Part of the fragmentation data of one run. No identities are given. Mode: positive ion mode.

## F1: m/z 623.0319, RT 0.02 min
ms2 <- data.frame(mass = c(289.9427, 331.9547, 351.9593, 353.9556, 393.9706, 413.9757, 415.9730, 455.9867, 475.9928, 477.9900, 540.0063, 541.0092, 558.0172, 623.0322),
  rel_int = c(56, 89, 66, 56, 179, 126, 120, 196, 194, 315, 925, 117, 284, 1000))

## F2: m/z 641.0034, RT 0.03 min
ms2 <- data.frame(mass = c(224.0024, 455.9901, 602.0223, 603.0313, 622.0232, 637.9855),
  rel_int = c(72, 86, 1000, 192, 69, 92))

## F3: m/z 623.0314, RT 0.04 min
ms2 <- data.frame(mass = c(289.9432, 331.9534, 351.9605, 393.9708, 413.9769, 415.9722, 455.9875, 457.9830, 475.9928, 477.9896, 540.0059, 541.0100, 558.0175, 623.0320),
  rel_int = c(61, 88, 65, 186, 128, 120, 176, 55, 210, 358, 948, 110, 326, 1000))

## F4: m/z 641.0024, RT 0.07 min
ms2 <- data.frame(mass = c(455.9828, 540.0013, 602.0295, 603.0251, 622.0378, 641.0062),
  rel_int = c(153, 102, 1000, 293, 164, 167))

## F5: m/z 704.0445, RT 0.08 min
ms2 <- data.frame(mass = c(455.9864, 582.0306, 602.0193, 603.0205, 616.0947, 622.0284, 644.0101, 645.0175),
  rel_int = c(67, 61, 240, 51, 55, 76, 1000, 143))

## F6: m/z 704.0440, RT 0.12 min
ms2 <- data.frame(mass = c(249.0456, 582.0184, 602.0156, 644.0154, 645.0184, 677.9796, 685.9739),
  rel_int = c(36, 38, 110, 1000, 119, 55, 83))

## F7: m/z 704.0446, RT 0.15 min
ms2 <- data.frame(mass = c(102.9729, 206.0135, 518.0167, 602.0245, 603.0258, 644.0081, 645.0164),
  rel_int = c(55, 52, 53, 226, 55, 1000, 184))

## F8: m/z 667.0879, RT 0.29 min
ms2 <- data.frame(mass = c(215.0938, 415.9749, 485.0954, 540.0121, 622.0292, 623.0386, 623.0919, 624.0312),
  rel_int = c(59, 51, 52, 144, 1000, 106, 94, 60))

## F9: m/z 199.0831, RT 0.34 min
ms2 <- data.frame(mass = c(100.0778, 111.0283, 111.0657, 153.0890, 154.0904, 168.9695),
  rel_int = c(51, 61, 188, 1000, 104, 58))

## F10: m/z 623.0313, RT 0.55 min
ms2 <- data.frame(mass = c(289.9424, 331.9532, 351.9607, 393.9713, 413.9774, 415.9720, 455.9873, 457.9839, 475.9939, 477.9894, 540.0065, 541.0115, 558.0164, 623.0323),
  rel_int = c(64, 101, 79, 170, 139, 103, 175, 45, 192, 350, 912, 97, 296, 1000))

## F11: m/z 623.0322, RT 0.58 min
ms2 <- data.frame(mass = c(289.9453, 331.9557, 351.9617, 373.9651, 393.9696, 413.9770, 415.9757, 455.9879, 475.9940, 477.9895, 540.0054, 541.0095, 558.0175, 623.0318),
  rel_int = c(48, 92, 82, 49, 171, 133, 133, 163, 226, 365, 982, 90, 336, 1000))

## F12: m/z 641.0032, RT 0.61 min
ms2 <- data.frame(mass = c(539.9992, 602.0216, 603.0125, 603.0359, 622.0239),
  rel_int = c(147, 1000, 218, 238, 144))

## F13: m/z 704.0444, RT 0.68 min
ms2 <- data.frame(mass = c(118.9975, 540.0076, 568.8122, 602.0213, 622.0518, 644.0127, 645.0101),
  rel_int = c(54, 47, 41, 171, 71, 1000, 131))

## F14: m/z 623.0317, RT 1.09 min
ms2 <- data.frame(mass = c(289.9406, 331.9544, 351.9604, 393.9707, 413.9767, 415.9730, 455.9873, 457.9873, 475.9944, 477.9901, 540.0064, 541.0106, 558.0170, 623.0326),
  rel_int = c(51, 102, 68, 186, 116, 122, 169, 50, 184, 376, 911, 109, 304, 1000))

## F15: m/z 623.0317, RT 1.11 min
ms2 <- data.frame(mass = c(289.9436, 331.9537, 351.9596, 393.9721, 413.9762, 415.9715, 455.9871, 457.9829, 475.9940, 477.9895, 540.0063, 541.0086, 558.0161, 623.0328),
  rel_int = c(55, 100, 78, 205, 120, 137, 170, 57, 216, 369, 919, 117, 312, 1000))

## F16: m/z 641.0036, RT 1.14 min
ms2 <- data.frame(mass = c(268.9597, 539.9995, 582.0099, 602.0220, 603.0218, 641.0013),
  rel_int = c(148, 115, 139, 1000, 248, 329))

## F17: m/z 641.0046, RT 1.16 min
ms2 <- data.frame(mass = c(455.9981, 540.0067, 542.0049, 582.0137, 602.0229, 603.0266, 619.9664, 641.0081),
  rel_int = c(110, 100, 70, 126, 1000, 248, 78, 97))

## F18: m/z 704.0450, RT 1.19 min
ms2 <- data.frame(mass = c(517.9992, 602.0181, 622.0374, 637.9774, 644.0141, 645.0128, 685.9898),
  rel_int = c(48, 195, 48, 56, 1000, 110, 68))

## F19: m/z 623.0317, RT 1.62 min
ms2 <- data.frame(mass = c(289.9437, 331.9545, 351.9630, 393.9702, 413.9760, 415.9732, 455.9869, 457.9842, 475.9936, 477.9907, 540.0065, 541.0090, 558.0173, 623.0331),
  rel_int = c(51, 89, 63, 189, 115, 136, 152, 60, 189, 310, 931, 108, 293, 1000))

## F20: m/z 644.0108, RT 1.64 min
ms2 <- data.frame(mass = c(478.0116, 572.7473, 602.0256, 603.0150, 640.9700, 644.0096),
  rel_int = c(67, 76, 423, 63, 56, 1000))

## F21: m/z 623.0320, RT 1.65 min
ms2 <- data.frame(mass = c(289.9438, 331.9538, 351.9592, 393.9709, 413.9771, 415.9721, 455.9868, 457.9835, 475.9935, 477.9892, 540.0057, 541.0094, 558.0164, 623.0317),
  rel_int = c(66, 91, 78, 180, 113, 118, 194, 60, 203, 369, 955, 108, 351, 1000))

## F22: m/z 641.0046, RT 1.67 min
ms2 <- data.frame(mass = c(455.9945, 541.0281, 582.0215, 602.0247, 603.0278),
  rel_int = c(118, 75, 155, 1000, 183))

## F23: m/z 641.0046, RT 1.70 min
ms2 <- data.frame(mass = c(359.1649, 455.9854, 582.0279, 602.0270, 603.0203, 641.0115),
  rel_int = c(107, 101, 112, 1000, 225, 122))

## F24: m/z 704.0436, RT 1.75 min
ms2 <- data.frame(mass = c(220.0258, 455.9818, 582.0038, 602.0240, 644.0154, 645.0104, 685.9647),
  rel_int = c(54, 56, 83, 286, 1000, 91, 78))

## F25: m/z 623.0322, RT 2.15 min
ms2 <- data.frame(mass = c(289.9437, 331.9540, 351.9586, 393.9698, 413.9773, 415.9721, 455.9866, 457.9835, 475.9930, 477.9891, 540.0061, 541.0078, 558.0167, 623.0314),
  rel_int = c(62, 102, 69, 203, 133, 125, 169, 49, 209, 367, 991, 105, 327, 1000))

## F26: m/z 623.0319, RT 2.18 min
ms2 <- data.frame(mass = c(331.9540, 351.9595, 353.9529, 393.9698, 413.9755, 415.9717, 455.9867, 457.9817, 475.9931, 477.9881, 540.0059, 541.0095, 558.0160, 623.0320),
  rel_int = c(103, 76, 59, 158, 120, 136, 169, 57, 197, 329, 939, 113, 275, 1000))

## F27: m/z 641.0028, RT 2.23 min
ms2 <- data.frame(mass = c(292.9256, 582.0201, 602.0236, 603.0266, 622.0325),
  rel_int = c(95, 89, 1000, 167, 104))

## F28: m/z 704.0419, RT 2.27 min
ms2 <- data.frame(mass = c(500.6568, 602.0293, 644.0116, 645.0167, 677.9912),
  rel_int = c(41, 108, 1000, 81, 44))

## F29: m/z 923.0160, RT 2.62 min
ms2 <- data.frame(mass = c(146.0684, 226.0255, 301.0724, 302.0763, 303.0680, 342.0933, 644.0056, 716.5032, 923.0174),
  rel_int = c(12, 24, 1000, 165, 85, 13, 12, 10, 219))

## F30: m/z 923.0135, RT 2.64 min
ms2 <- data.frame(mass = c(301.0731, 301.1398, 302.0759, 303.0729, 622.0480, 644.0151, 789.9957, 923.0159),
  rel_int = c(933, 117, 168, 118, 66, 136, 49, 1000))

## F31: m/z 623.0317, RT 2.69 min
ms2 <- data.frame(mass = c(289.9423, 331.9540, 351.9598, 393.9703, 413.9765, 415.9734, 455.9858, 457.9832, 475.9928, 477.9891, 540.0054, 541.0084, 558.0161, 623.0313),
  rel_int = c(65, 87, 80, 219, 127, 135, 176, 63, 183, 341, 959, 92, 320, 1000))

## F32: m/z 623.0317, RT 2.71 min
ms2 <- data.frame(mass = c(289.9439, 331.9529, 351.9608, 393.9716, 413.9767, 415.9726, 455.9865, 457.9838, 475.9938, 477.9889, 540.0063, 541.0097, 558.0156, 623.0325),
  rel_int = c(55, 105, 77, 190, 130, 121, 200, 61, 205, 347, 951, 106, 320, 1000))

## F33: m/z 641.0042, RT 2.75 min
ms2 <- data.frame(mass = c(458.4880, 478.9798, 481.2947, 539.9986, 562.0347, 582.0077, 602.0259, 603.0225, 604.0296, 641.0010),
  rel_int = c(91, 79, 77, 144, 93, 90, 1000, 185, 101, 152))

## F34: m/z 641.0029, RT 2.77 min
ms2 <- data.frame(mass = c(456.9975, 484.2356, 518.0072, 519.9858, 562.1656, 582.0162, 602.0222, 603.0258, 604.0269, 641.0013),
  rel_int = c(78, 74, 88, 80, 80, 89, 1000, 171, 99, 162))

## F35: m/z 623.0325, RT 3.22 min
ms2 <- data.frame(mass = c(289.9429, 331.9530, 351.9577, 393.9702, 413.9757, 415.9731, 455.9862, 457.9839, 475.9931, 477.9894, 540.0057, 541.0080, 558.0148, 623.0320),
  rel_int = c(57, 123, 79, 221, 145, 138, 191, 64, 234, 403, 989, 123, 312, 1000))

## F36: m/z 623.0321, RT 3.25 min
ms2 <- data.frame(mass = c(289.9427, 331.9542, 351.9602, 393.9708, 413.9770, 415.9725, 455.9878, 457.9826, 475.9936, 477.9903, 540.0065, 541.0091, 558.0162, 623.0321),
  rel_int = c(49, 95, 74, 160, 145, 128, 171, 47, 189, 321, 949, 126, 295, 1000))

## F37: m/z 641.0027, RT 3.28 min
ms2 <- data.frame(mass = c(264.9839, 305.7878, 410.1881, 540.0015, 602.0182, 603.0228, 604.0252, 638.9803, 641.0038),
  rel_int = c(69, 67, 73, 143, 1000, 303, 91, 66, 136))

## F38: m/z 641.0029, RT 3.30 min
ms2 <- data.frame(mass = c(126.0254, 416.2147, 502.5531, 517.9941, 540.0085, 602.0273, 603.0134, 606.3035, 622.0183, 640.9935),
  rel_int = c(81, 74, 86, 111, 86, 1000, 111, 81, 86, 173))

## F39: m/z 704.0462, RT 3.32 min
ms2 <- data.frame(mass = c(158.9726, 219.1481, 294.0737, 574.7950, 591.4763, 602.0223, 644.0104, 645.0071, 646.0378),
  rel_int = c(62, 47, 47, 45, 55, 95, 1000, 101, 49))

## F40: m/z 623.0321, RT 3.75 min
ms2 <- data.frame(mass = c(289.9443, 331.9542, 351.9600, 393.9700, 413.9750, 415.9730, 455.9878, 457.9824, 475.9928, 477.9895, 540.0059, 541.0070, 558.0172, 623.0313),
  rel_int = c(64, 102, 75, 212, 136, 136, 174, 61, 217, 398, 1000, 103, 326, 953))

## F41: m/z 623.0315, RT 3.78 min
ms2 <- data.frame(mass = c(289.9443, 331.9527, 351.9597, 393.9704, 413.9779, 415.9720, 455.9862, 457.9829, 475.9932, 477.9885, 540.0056, 541.0074, 558.0156, 623.0317),
  rel_int = c(54, 111, 78, 202, 131, 134, 205, 57, 202, 369, 1000, 113, 294, 959))

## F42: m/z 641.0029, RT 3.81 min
ms2 <- data.frame(mass = c(173.1389, 290.1000, 298.8183, 508.2227, 518.0106, 539.9977, 556.2332, 562.0240, 582.0285, 602.0220, 603.0187, 638.3716),
  rel_int = c(114, 106, 99, 121, 187, 124, 99, 105, 121, 1000, 117, 130))

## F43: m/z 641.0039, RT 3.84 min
ms2 <- data.frame(mass = c(188.9981, 204.9692, 291.9532, 298.1802, 496.0958, 503.4404, 582.0208, 602.0274, 603.0434, 639.3872, 641.0012),
  rel_int = c(116, 113, 162, 136, 114, 122, 176, 1000, 126, 157, 146))

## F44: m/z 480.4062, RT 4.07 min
ms2 <- data.frame(mass = c(126.0223, 137.0948, 199.1439, 208.0666, 209.1344, 215.1521, 227.1532, 280.9181, 339.2330, 357.2487, 444.3806, 462.3937, 463.3947, 480.4055),
  rel_int = c(72, 46, 35, 39, 56, 40, 51, 47, 55, 65, 244, 170, 115, 1000))

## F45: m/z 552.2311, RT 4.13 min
ms2 <- data.frame(mass = c(147.9968, 279.2058, 374.9901, 379.2930, 391.1319, 411.2599, 448.1888, 455.7707, 473.3339, 534.2139, 536.2550, 552.2289),
  rel_int = c(25, 29, 23, 25, 20, 41, 23, 21, 24, 71, 46, 1000))

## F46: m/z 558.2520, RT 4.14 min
ms2 <- data.frame(mass = c(139.0767, 222.9891, 267.1306, 306.9121, 313.1484, 376.2276, 502.2147, 552.2373, 556.2267, 558.2468),
  rel_int = c(40, 40, 41, 42, 40, 43, 42, 51, 62, 1000))

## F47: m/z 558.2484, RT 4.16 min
ms2 <- data.frame(mass = c(148.0025, 177.1157, 193.0754, 462.2463, 478.3263, 479.3194, 502.2227, 502.2767, 506.2262, 520.2797, 554.2413, 555.2448, 556.2531, 558.2443),
  rel_int = c(244, 141, 141, 137, 143, 147, 174, 160, 164, 204, 349, 929, 651, 1000))

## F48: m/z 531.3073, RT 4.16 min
ms2 <- data.frame(mass = c(126.0231, 147.1148, 173.1319, 199.1489, 208.0675, 209.1301, 213.1648, 227.1415, 319.2451, 337.2533, 338.2605, 462.2663, 463.2718, 480.2759),
  rel_int = c(145, 95, 49, 69, 95, 78, 53, 144, 135, 454, 86, 1000, 272, 118))

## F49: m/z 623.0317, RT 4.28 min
ms2 <- data.frame(mass = c(289.9434, 331.9543, 351.9599, 393.9709, 413.9763, 415.9728, 455.9880, 457.9859, 475.9942, 477.9899, 540.0057, 541.0087, 558.0163, 623.0319),
  rel_int = c(61, 124, 75, 222, 150, 150, 180, 62, 208, 375, 962, 130, 330, 1000))

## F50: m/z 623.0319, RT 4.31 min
ms2 <- data.frame(mass = c(289.9446, 331.9541, 351.9595, 393.9709, 413.9763, 415.9727, 455.9872, 457.9834, 475.9933, 477.9887, 540.0061, 541.0093, 558.0161, 623.0311),
  rel_int = c(61, 124, 85, 214, 123, 132, 185, 69, 223, 379, 1000, 114, 351, 959))

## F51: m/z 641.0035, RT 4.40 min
ms2 <- data.frame(mass = c(161.1355, 194.0801, 306.0287, 497.0581, 517.9942, 519.9982, 534.2032, 562.0201, 572.2274, 580.0727, 602.0180, 603.0330),
  rel_int = c(88, 87, 94, 77, 85, 118, 100, 89, 83, 78, 1000, 150))

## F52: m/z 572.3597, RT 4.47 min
ms2 <- data.frame(mass = c(135.1183, 149.1300, 161.1337, 163.1519, 175.1466, 201.1605, 215.1763, 257.2262, 367.3341, 474.3942, 475.3972, 491.3384, 492.4036, 572.3611),
  rel_int = c(154, 78, 128, 83, 84, 88, 71, 105, 178, 1000, 414, 134, 125, 120))

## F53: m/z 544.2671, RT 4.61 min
ms2 <- data.frame(mass = c(105.0710, 107.0871, 184.0724, 235.0784, 262.1097, 374.1408, 386.2635, 400.0022, 413.3050, 461.3236, 503.1006, 510.2097, 544.2659),
  rel_int = c(52, 58, 65, 55, 59, 52, 58, 57, 53, 85, 105, 58, 1000))

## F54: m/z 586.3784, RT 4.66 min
ms2 <- data.frame(mass = c(104.0711, 109.1017, 121.1001, 145.1031, 149.1334, 367.3353, 368.3391, 453.2457, 487.2466, 488.4101, 489.4138, 506.4199, 558.0172, 586.3809),
  rel_int = c(142, 43, 58, 35, 35, 96, 35, 43, 37, 1000, 338, 51, 33, 118))

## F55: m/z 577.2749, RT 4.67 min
ms2 <- data.frame(mass = c(142.9388, 157.1079, 160.9510, 381.3077, 417.3387, 457.3248, 475.3353, 477.2892, 538.2598, 556.2530, 571.2629, 572.2704, 575.2698, 577.2767),
  rel_int = c(115, 23, 20, 23, 19, 33, 26, 29, 32, 30, 25, 23, 29, 1000))

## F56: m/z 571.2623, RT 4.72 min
ms2 <- data.frame(mass = c(184.0750, 362.1895, 399.3250, 439.3244, 457.3275, 473.3189, 475.3415, 476.3440, 491.3144, 525.2278, 535.2381, 553.2520, 554.2513, 571.2615),
  rel_int = c(40, 28, 81, 35, 91, 41, 322, 133, 43, 30, 56, 159, 59, 1000))

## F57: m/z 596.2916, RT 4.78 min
ms2 <- data.frame(mass = c(181.1042, 544.2614, 573.2416, 574.2597, 578.2921, 579.2842, 596.2910),
  rel_int = c(21, 20, 84, 24, 59, 42, 1000))

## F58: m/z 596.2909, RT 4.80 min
ms2 <- data.frame(mass = c(102.0888, 133.0893, 209.0867, 399.3240, 472.1676, 560.2729, 573.2353, 578.2853, 579.2966, 594.2750, 596.2922),
  rel_int = c(30, 28, 29, 31, 35, 34, 40, 135, 46, 47, 1000))

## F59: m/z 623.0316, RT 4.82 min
ms2 <- data.frame(mass = c(289.9441, 331.9561, 351.9601, 393.9715, 413.9764, 415.9730, 455.9866, 457.9838, 475.9931, 477.9890, 540.0063, 541.0081, 558.0171, 623.0319),
  rel_int = c(55, 111, 77, 198, 128, 131, 192, 63, 240, 381, 1000, 133, 320, 998))

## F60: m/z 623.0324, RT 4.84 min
ms2 <- data.frame(mass = c(289.9438, 331.9526, 351.9592, 393.9711, 413.9746, 415.9725, 455.9889, 457.9839, 475.9934, 477.9888, 540.0060, 541.0079, 558.0162, 623.0322),
  rel_int = c(60, 118, 91, 193, 122, 143, 174, 77, 216, 342, 1000, 126, 312, 941))

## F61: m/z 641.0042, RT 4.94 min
ms2 <- data.frame(mass = c(119.0818, 472.8958, 549.9617, 602.0226, 603.0208, 622.0181, 638.2742),
  rel_int = c(145, 132, 122, 1000, 287, 200, 143))

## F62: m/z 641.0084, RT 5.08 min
ms2 <- data.frame(mass = c(102.0657, 133.0876, 165.0586, 332.1664, 463.1107, 540.0108, 595.0979, 602.0242, 603.0275),
  rel_int = c(349, 299, 282, 320, 307, 295, 278, 1000, 432))

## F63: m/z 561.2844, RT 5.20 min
ms2 <- data.frame(mass = c(142.9398, 143.9348, 147.1124, 190.1651, 274.9193, 303.9009, 526.2985, 528.3053, 561.2836),
  rel_int = c(452, 40, 44, 41, 40, 41, 48, 41, 1000))

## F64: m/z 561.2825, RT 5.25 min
ms2 <- data.frame(mass = c(123.1162, 142.9374, 145.0993, 148.0193, 161.1373, 217.1562, 506.3246, 507.3284, 528.3127, 545.2778, 561.2808),
  rel_int = c(54, 782, 90, 63, 55, 54, 57, 64, 257, 54, 1000))

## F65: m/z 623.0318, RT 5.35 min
ms2 <- data.frame(mass = c(289.9435, 331.9526, 351.9602, 393.9699, 413.9771, 415.9735, 455.9879, 457.9840, 475.9940, 477.9910, 540.0062, 541.0091, 558.0168, 623.0316),
  rel_int = c(84, 110, 85, 223, 135, 141, 169, 60, 202, 365, 967, 104, 329, 1000))

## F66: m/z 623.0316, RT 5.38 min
ms2 <- data.frame(mass = c(289.9433, 331.9532, 351.9611, 393.9707, 413.9773, 415.9728, 455.9881, 457.9839, 475.9937, 477.9890, 540.0064, 541.0099, 558.0179, 623.0328),
  rel_int = c(45, 99, 77, 221, 130, 119, 178, 57, 203, 361, 952, 113, 308, 1000))

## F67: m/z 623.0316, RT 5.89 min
ms2 <- data.frame(mass = c(289.9430, 331.9530, 351.9603, 393.9711, 413.9772, 415.9743, 455.9876, 457.9823, 475.9949, 477.9898, 540.0067, 541.0090, 558.0159, 623.0315),
  rel_int = c(77, 105, 77, 202, 122, 117, 187, 58, 219, 343, 1000, 117, 305, 954))

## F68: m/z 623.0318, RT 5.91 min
ms2 <- data.frame(mass = c(289.9427, 331.9536, 351.9593, 393.9701, 413.9768, 415.9720, 455.9866, 457.9839, 475.9935, 477.9887, 540.0059, 541.0075, 558.0173, 623.0320),
  rel_int = c(54, 102, 78, 190, 138, 125, 203, 53, 203, 361, 1000, 109, 317, 944))

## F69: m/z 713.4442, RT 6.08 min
ms2 <- data.frame(mass = c(133.0883, 134.0873, 165.0921, 278.2161, 297.2282, 526.2638, 713.4458),
  rel_int = c(25, 14, 12, 12, 12, 16, 1000))

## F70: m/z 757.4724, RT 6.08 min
ms2 <- data.frame(mass = c(184.0731, 203.0653, 348.2660, 644.0428, 757.4692),
  rel_int = c(197, 38, 39, 40, 1000))

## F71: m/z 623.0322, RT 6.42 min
ms2 <- data.frame(mass = c(289.9443, 331.9540, 351.9589, 353.9558, 393.9716, 413.9757, 415.9745, 455.9877, 475.9934, 477.9883, 540.0064, 541.0081, 558.0165, 623.0311),
  rel_int = c(77, 132, 68, 67, 239, 116, 116, 205, 205, 395, 998, 123, 299, 1000))

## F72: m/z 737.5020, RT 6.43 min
ms2 <- data.frame(mass = c(169.0223, 184.0739, 354.2040, 381.2563, 737.5021),
  rel_int = c(14, 30, 13, 11, 1000))

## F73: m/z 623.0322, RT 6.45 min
ms2 <- data.frame(mass = c(331.9540, 351.9597, 373.9644, 393.9699, 413.9760, 415.9728, 455.9872, 457.9848, 475.9929, 477.9895, 540.0069, 541.0057, 558.0162, 623.0319),
  rel_int = c(118, 85, 62, 213, 124, 124, 187, 71, 208, 388, 977, 123, 342, 1000))

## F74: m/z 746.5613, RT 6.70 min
ms2 <- data.frame(mass = c(131.0701, 133.0867, 134.0870, 177.1130, 178.1163, 184.0731, 221.1349, 256.0046, 265.1664, 281.1592, 385.1811, 547.3298, 548.3465, 746.5576),
  rel_int = c(105, 1000, 110, 474, 174, 376, 122, 69, 85, 68, 120, 434, 118, 164))

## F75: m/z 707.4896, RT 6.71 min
ms2 <- data.frame(mass = c(125.0041, 177.1178, 184.0738, 185.0732, 707.4909),
  rel_int = c(8, 5, 84, 16, 1000))

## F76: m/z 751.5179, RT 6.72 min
ms2 <- data.frame(mass = c(184.0763, 256.9960, 484.0316, 622.0247, 751.5176),
  rel_int = c(29, 9, 8, 9, 1000))

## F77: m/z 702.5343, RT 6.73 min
ms2 <- data.frame(mass = c(125.0036, 133.0861, 175.0965, 177.1102, 178.1171, 184.0733, 185.0780, 221.1391, 222.1409, 283.1934, 327.2054, 385.1747, 503.3081, 644.0128),
  rel_int = c(19, 232, 28, 134, 25, 1000, 73, 37, 26, 15, 22, 16, 97, 31))

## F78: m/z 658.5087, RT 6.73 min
ms2 <- data.frame(mass = c(133.0855, 175.0970, 177.1107, 195.1253, 221.1390, 239.1478, 265.1673, 309.1902, 353.2104, 371.2259, 459.2820, 460.2787, 531.2626, 658.5159),
  rel_int = c(1000, 66, 579, 45, 150, 81, 71, 48, 56, 53, 372, 133, 99, 52))

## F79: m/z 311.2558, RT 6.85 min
ms2 <- data.frame(mass = c(190.0941, 219.8710, 244.0703, 270.8181, 303.1809, 309.3252, 311.2554),
  rel_int = c(58, 49, 52, 50, 121, 50, 1000))

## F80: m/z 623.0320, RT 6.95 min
ms2 <- data.frame(mass = c(289.9437, 331.9549, 351.9601, 393.9715, 413.9758, 415.9735, 455.9875, 457.9841, 475.9942, 477.9894, 540.0068, 541.0090, 558.0183, 623.0320),
  rel_int = c(58, 121, 88, 226, 118, 141, 240, 73, 233, 394, 1000, 122, 346, 997))

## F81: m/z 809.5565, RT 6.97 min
ms2 <- data.frame(mass = c(184.0732, 185.0747, 335.2552, 496.8081, 809.5604),
  rel_int = c(1000, 28, 13, 12, 312))

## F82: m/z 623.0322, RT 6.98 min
ms2 <- data.frame(mass = c(289.9443, 331.9534, 351.9592, 393.9688, 413.9762, 415.9731, 455.9879, 457.9838, 475.9936, 477.9900, 540.0060, 541.0072, 558.0172, 623.0313),
  rel_int = c(63, 84, 91, 229, 119, 145, 189, 62, 222, 331, 1000, 119, 321, 970))

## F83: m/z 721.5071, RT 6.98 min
ms2 <- data.frame(mass = c(184.0720, 258.1864, 283.2589, 542.4958, 622.0634, 666.4803, 721.5076),
  rel_int = c(64, 10, 10, 11, 10, 12, 1000))

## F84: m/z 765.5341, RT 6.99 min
ms2 <- data.frame(mass = c(124.0823, 131.0730, 157.0803, 184.0729, 185.0797, 264.2669, 622.0679, 762.5871, 765.5339),
  rel_int = c(15, 21, 14, 143, 17, 14, 17, 20, 1000))

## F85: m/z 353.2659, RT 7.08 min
ms2 <- data.frame(mass = c(96.9959, 124.9991, 127.0004, 127.1462, 149.0636, 184.0747, 185.0795, 191.0024, 262.2307, 264.2651, 265.2703),
  rel_int = c(70, 166, 54, 53, 55, 1000, 80, 70, 53, 409, 192))

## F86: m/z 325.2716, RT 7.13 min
ms2 <- data.frame(mass = c(151.1474, 325.2697),
  rel_int = c(42, 1000))

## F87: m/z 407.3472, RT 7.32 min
ms2 <- data.frame(mass = c(95.0884, 98.9831, 125.0017, 143.0873, 183.7981, 184.0742, 185.0752, 262.2564, 264.2692, 265.2726, 367.0261, 371.1852),
  rel_int = c(19, 23, 105, 18, 21, 1000, 43, 18, 250, 102, 17, 17))

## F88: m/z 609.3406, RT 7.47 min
ms2 <- data.frame(mass = c(229.2065, 270.9560, 607.3300, 607.3995, 609.3383),
  rel_int = c(33, 35, 45, 39, 1000))

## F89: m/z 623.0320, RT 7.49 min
ms2 <- data.frame(mass = c(331.9521, 351.9591, 393.9695, 413.9760, 415.9722, 455.9891, 457.9834, 475.9936, 477.9892, 540.0059, 541.0092, 558.0162, 559.0220, 623.0316),
  rel_int = c(145, 72, 191, 139, 126, 194, 60, 244, 372, 990, 91, 316, 51, 1000))

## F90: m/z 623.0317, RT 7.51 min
ms2 <- data.frame(mass = c(289.9427, 331.9539, 351.9599, 393.9708, 413.9760, 415.9721, 455.9873, 457.9844, 475.9947, 477.9901, 540.0057, 541.0085, 558.0174, 623.0318),
  rel_int = c(76, 101, 63, 203, 127, 141, 192, 57, 197, 357, 961, 111, 321, 1000))

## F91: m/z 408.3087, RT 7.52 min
ms2 <- data.frame(mass = c(97.1027, 109.0996, 124.9998, 150.0872, 164.1040, 178.1211, 184.0725, 185.0793, 206.1484, 250.1773, 251.1783, 264.2684, 265.2694, 266.1708),
  rel_int = c(32, 44, 104, 73, 32, 52, 1000, 106, 86, 320, 60, 704, 220, 47))

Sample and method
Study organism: Chordata
Acquired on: maXis
Material: feces (bile acid extract)
Animal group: fish
Health: no disease reported
Method: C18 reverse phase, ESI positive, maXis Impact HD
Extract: methanol (100%)
Project: TEST Bile Acids
